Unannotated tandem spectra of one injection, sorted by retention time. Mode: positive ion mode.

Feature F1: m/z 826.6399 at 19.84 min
moz 184.128 | intensity 12
moz 307.309 | intensity 11
moz 308.350 | intensity 10
moz 464.439 | intensity 9
moz 538.332 | intensity 7
moz 641.619 | intensity 11
moz 643.535 | intensity 9
moz 685.595 | intensity 9
moz 767.557 | intensity 75
moz 768.679 | intensity 100
moz 790.613 | intensity 7
moz 791.837 | intensity 8
moz 808.712 | intensity 15
moz 809.618 | intensity 16

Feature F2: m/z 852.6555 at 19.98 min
moz 283.287 | intensity 5
moz 291.247 | intensity 4
moz 479.280 | intensity 5
moz 480.451 | intensity 5
moz 528.559 | intensity 6
moz 551.401 | intensity 5
moz 669.617 | intensity 5
moz 711.834 | intensity 5
moz 735.943 | intensity 4
moz 765.020 | intensity 5
moz 792.766 | intensity 16
moz 793.618 | intensity 55
moz 794.707 | intensity 100
moz 823.732 | intensity 6

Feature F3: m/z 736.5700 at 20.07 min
moz 125.000 | intensity 3
moz 184.073 | intensity 100
moz 185.077 | intensity 26
moz 186.077 | intensity 10

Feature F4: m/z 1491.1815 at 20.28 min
moz 713.555 | intensity 2
moz 731.593 | intensity 51
moz 745.588 | intensity 3
moz 760.576 | intensity 79
moz 774.624 | intensity 9
moz 943.622 | intensity 100

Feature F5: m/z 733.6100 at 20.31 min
moz 125.000 | intensity 2
moz 184.073 | intensity 100
moz 185.077 | intensity 27
moz 186.078 | intensity 11

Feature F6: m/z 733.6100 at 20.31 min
moz 184.079 | intensity 100
moz 185.046 | intensity 30
moz 186.018 | intensity 14
moz 715.614 | intensity 22

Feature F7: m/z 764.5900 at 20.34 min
moz 125.000 | intensity 3
moz 184.073 | intensity 100
moz 185.077 | intensity 43
moz 186.077 | intensity 46
moz 187.081 | intensity 10

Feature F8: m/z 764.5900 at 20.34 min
moz 184.067 | intensity 100
moz 185.028 | intensity 51
moz 186.049 | intensity 49
moz 187.060 | intensity 11
moz 637.066 | intensity 2

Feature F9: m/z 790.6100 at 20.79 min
moz 124.999 | intensity 3
moz 184.073 | intensity 100
moz 185.077 | intensity 40
moz 186.077 | intensity 41
moz 187.081 | intensity 9

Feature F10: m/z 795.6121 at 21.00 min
moz 184.078 | intensity 93
moz 185.016 | intensity 5
moz 555.392 | intensity 3
moz 613.504 | intensity 16
moz 653.611 | intensity 5
moz 654.591 | intensity 37
moz 655.578 | intensity 48
moz 737.520 | intensity 100
moz 738.534 | intensity 4

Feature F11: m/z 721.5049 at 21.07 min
moz 125.000 | intensity 2
moz 184.073 | intensity 100
moz 185.077 | intensity 24
moz 186.077 | intensity 15
moz 280.299 | intensity 2

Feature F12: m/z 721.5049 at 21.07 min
moz 184.025 | intensity 100
moz 185.078 | intensity 24
moz 186.016 | intensity 12
moz 280.330 | intensity 3
moz 479.476 | intensity 6
moz 480.435 | intensity 4
moz 481.385 | intensity 2
moz 575.486 | intensity 2
moz 580.507 | intensity 2
moz 596.584 | intensity 3
moz 597.561 | intensity 5

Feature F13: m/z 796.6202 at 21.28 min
moz 184.038 | intensity 100
moz 264.288 | intensity 3
moz 613.498 | intensity 16
moz 615.624 | intensity 8
moz 633.761 | intensity 2
moz 737.487 | intensity 74

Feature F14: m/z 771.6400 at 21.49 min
moz 184.053 | intensity 100
moz 630.633 | intensity 10
moz 710.585 | intensity 4
moz 711.602 | intensity 18
moz 712.573 | intensity 5
moz 753.681 | intensity 13

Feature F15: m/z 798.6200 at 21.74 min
moz 184.064 | intensity 100
moz 185.043 | intensity 15
moz 186.016 | intensity 2

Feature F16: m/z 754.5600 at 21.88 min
moz 361.290 | intensity 17
moz 362.286 | intensity 28
moz 363.282 | intensity 16
moz 392.296 | intensity 68
moz 393.296 | intensity 100
moz 394.282 | intensity 58
moz 613.585 | intensity 19
moz 630.722 | intensity 2
moz 735.623 | intensity 4
moz 736.615 | intensity 35

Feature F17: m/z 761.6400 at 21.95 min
moz 184.082 | intensity 100
moz 185.049 | intensity 27
moz 186.137 | intensity 11
moz 742.751 | intensity 3
moz 743.711 | intensity 21

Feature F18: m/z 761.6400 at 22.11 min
moz 184.058 | intensity 100
moz 185.052 | intensity 26
moz 186.101 | intensity 8
moz 742.836 | intensity 2
moz 743.728 | intensity 16

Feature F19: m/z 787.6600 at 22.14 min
moz 184.018 | intensity 100
moz 185.033 | intensity 25
moz 186.140 | intensity 9
moz 769.572 | intensity 23

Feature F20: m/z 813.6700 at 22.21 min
moz 184.015 | intensity 100
moz 185.135 | intensity 26
moz 186.003 | intensity 7
moz 753.648 | intensity 4
moz 794.755 | intensity 8
moz 795.788 | intensity 21

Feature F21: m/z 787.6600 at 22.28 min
moz 184.068 | intensity 100
moz 185.036 | intensity 26
moz 186.063 | intensity 8
moz 663.581 | intensity 2
moz 768.810 | intensity 5
moz 769.687 | intensity 19

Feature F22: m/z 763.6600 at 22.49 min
moz 146.981 | intensity 4
moz 184.073 | intensity 100
moz 185.076 | intensity 23
moz 186.077 | intensity 8
moz 638.583 | intensity 18
moz 639.586 | intensity 28

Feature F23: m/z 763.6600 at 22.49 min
moz 184.029 | intensity 51
moz 185.052 | intensity 13
moz 186.047 | intensity 4
moz 638.655 | intensity 81
moz 639.607 | intensity 100
moz 640.243 | intensity 3
moz 745.754 | intensity 5

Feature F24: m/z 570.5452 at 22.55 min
moz 121.138 | intensity 2
moz 123.118 | intensity 2
moz 135.091 | intensity 5
moz 137.116 | intensity 3
moz 149.113 | intensity 3
moz 151.127 | intensity 2
moz 207.205 | intensity 2
moz 225.183 | intensity 23
moz 254.266 | intensity 11
moz 272.303 | intensity 50
moz 299.228 | intensity 10
moz 328.319 | intensity 8
moz 496.539 | intensity 5
moz 570.547 | intensity 100

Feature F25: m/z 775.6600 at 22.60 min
moz 184.031 | intensity 100
moz 184.994 | intensity 20
moz 186.011 | intensity 4
moz 756.656 | intensity 16
moz 757.654 | intensity 8

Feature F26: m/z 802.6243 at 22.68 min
moz 184.000 | intensity 44
moz 185.047 | intensity 3
moz 414.271 | intensity 7
moz 491.278 | intensity 2
moz 509.222 | intensity 4
moz 661.595 | intensity 13
moz 679.560 | intensity 9
moz 759.533 | intensity 100
moz 783.709 | intensity 3

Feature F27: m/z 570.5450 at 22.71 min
moz 121.124 | intensity 6
moz 135.144 | intensity 8
moz 149.056 | intensity 8
moz 172.076 | intensity 5
moz 225.147 | intensity 51
moz 254.246 | intensity 22
moz 271.267 | intensity 7
moz 272.281 | intensity 100
moz 299.207 | intensity 37
moz 328.281 | intensity 16
moz 371.297 | intensity 5
moz 551.563 | intensity 53
moz 552.593 | intensity 22
moz 553.371 | intensity 8

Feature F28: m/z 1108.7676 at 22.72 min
moz 264.223 | intensity 3
moz 586.605 | intensity 4
moz 604.573 | intensity 63
moz 622.620 | intensity 11
moz 766.565 | intensity 8
moz 784.544 | intensity 7
moz 928.714 | intensity 19
moz 946.609 | intensity 12
moz 1090.685 | intensity 100

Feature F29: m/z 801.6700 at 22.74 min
moz 184.068 | intensity 100
moz 185.045 | intensity 17
moz 186.081 | intensity 3
moz 198.073 | intensity 2
moz 782.734 | intensity 19
moz 783.755 | intensity 8

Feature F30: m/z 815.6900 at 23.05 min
moz 184.049 | intensity 100
moz 185.048 | intensity 26
moz 186.025 | intensity 8
moz 797.679 | intensity 32

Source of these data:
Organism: Homo sapiens
Instrument: LTQ Velos ETD
Sample: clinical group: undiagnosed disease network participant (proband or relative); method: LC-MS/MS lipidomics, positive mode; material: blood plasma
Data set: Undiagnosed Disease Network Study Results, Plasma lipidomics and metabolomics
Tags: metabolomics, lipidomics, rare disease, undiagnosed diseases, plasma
